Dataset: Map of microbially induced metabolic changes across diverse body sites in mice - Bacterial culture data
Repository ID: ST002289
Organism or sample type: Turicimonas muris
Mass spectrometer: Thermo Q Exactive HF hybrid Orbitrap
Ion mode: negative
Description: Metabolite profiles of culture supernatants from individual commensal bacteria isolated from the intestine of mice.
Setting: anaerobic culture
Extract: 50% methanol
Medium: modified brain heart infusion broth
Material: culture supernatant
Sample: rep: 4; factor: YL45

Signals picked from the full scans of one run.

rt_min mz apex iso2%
4.75 253.907 9.7e3 -
4.75 137.966 9.1e3 -
4.75 340.077 8.9e3 -
4.76 232.931 6.2e4 -
4.76 263.088 5.7e4 -
4.76 211.996 5.4e4 -
4.76 277.072 5.2e4 -
4.76 128.023 4.0e4 -
4.76 187.990 3.7e4 -
4.76 85.999 3.3e4 -
4.76 228.986 3.1e4 -
4.76 312.996 3.0e4 -
4.76 61.979 2.9e4 -
4.76 129.041 2.7e4 -
4.76 362.874 2.3e4 -
4.76 423.223 2.1e4 -
4.76 290.954 2.0e4 -
4.76 307.996 1.9e4 -
4.76 124.954 1.9e4 -
4.76 229.915 1.7e4 -
4.76 286.880 1.6e4 -
4.76 364.036 1.6e4 -
4.76 124.991 1.5e4 -
4.76 441.041 1.4e4 -
4.76 564.164 1.3e4 -
4.76 128.416 1.3e4 -
4.76 233.971 1.2e4 -
4.76 251.006 1.1e4 -
4.76 130.050 1.0e4 -
4.76 297.030 9.0e3 -
4.76 154.998 8.7e3 -
4.76 305.113 8.6e3 -
4.76 351.999 8.4e3 -
4.76 186.933 7.8e3 -
4.76 225.964 7.7e3 -
4.77 197.042 3.8e4 -
4.77 374.170 3.6e4 -
4.77 651.328 3.5e4 -
4.77 128.044 3.2e4 -
4.77 373.991 3.0e4 -
4.77 422.170 2.6e4 -
4.77 414.143 2.5e4 -
4.77 390.868 2.2e4 -
4.77 336.949 1.6e4 -
4.77 313.879 1.6e4 -
4.77 386.056 1.5e4 -
4.77 276.076 1.4e4 -
4.77 183.969 1.2e4 -
4.77 124.987 1.1e4 -
4.77 128.417 1.0e4 -
4.77 201.967 9.8e3 -
4.77 82.954 9.3e3 -
4.78 135.044 4.7e4 -
4.78 372.158 3.1e4 -
4.78 219.062 1.7e4 -
4.78 191.972 1.2e4 -
4.78 151.947 9.5e3 -
4.78 180.052 7.9e3 -
4.79 425.239 5.4e4 -
4.79 61.997 3.0e4 -
4.79 295.946 2.9e4 -
4.79 190.071 2.7e4 -
4.79 347.046 2.0e4 -
4.79 297.078 1.2e4 -
4.79 170.023 1.2e4 -
4.79 244.949 1.1e4 -
4.79 271.985 8.9e3 -
4.80 318.736 7.2e4 -
4.80 229.959 4.5e4 -
4.80 265.110 4.5e4 -
4.80 197.025 4.2e4 -
4.80 424.029 3.8e4 -
4.80 240.048 2.8e4 -
4.80 334.998 2.5e4 -
4.80 61.979 2.4e4 -
4.80 309.094 2.3e4 -
4.80 85.012 2.3e4 -
4.80 344.108 2.0e4 -
4.80 88.988 1.9e4 -
4.80 279.980 1.3e4 -
4.80 332.004 1.2e4 -
4.80 245.113 1.1e4 -
4.80 275.964 1.0e4 -
4.80 279.983 8.5e3 -
4.80 130.050 7.9e3 -
4.80 259.962 7.7e3 -
4.81 306.967 6.2e4 -
4.81 358.143 2.4e4 -
4.81 312.975 2.2e4 -
4.81 227.053 1.5e4 -
4.81 315.894 1.0e4 -
4.81 373.123 1.0e4 -
4.81 97.029 8.0e3 -
4.81 412.052 7.8e3 -
4.82 366.107 6.4e4 58
4.82 85.029 5.8e4 -
4.82 185.056 3.3e4 -
4.82 144.038 2.2e4 -
4.82 156.030 2.1e4 -
4.82 231.955 1.6e4 -
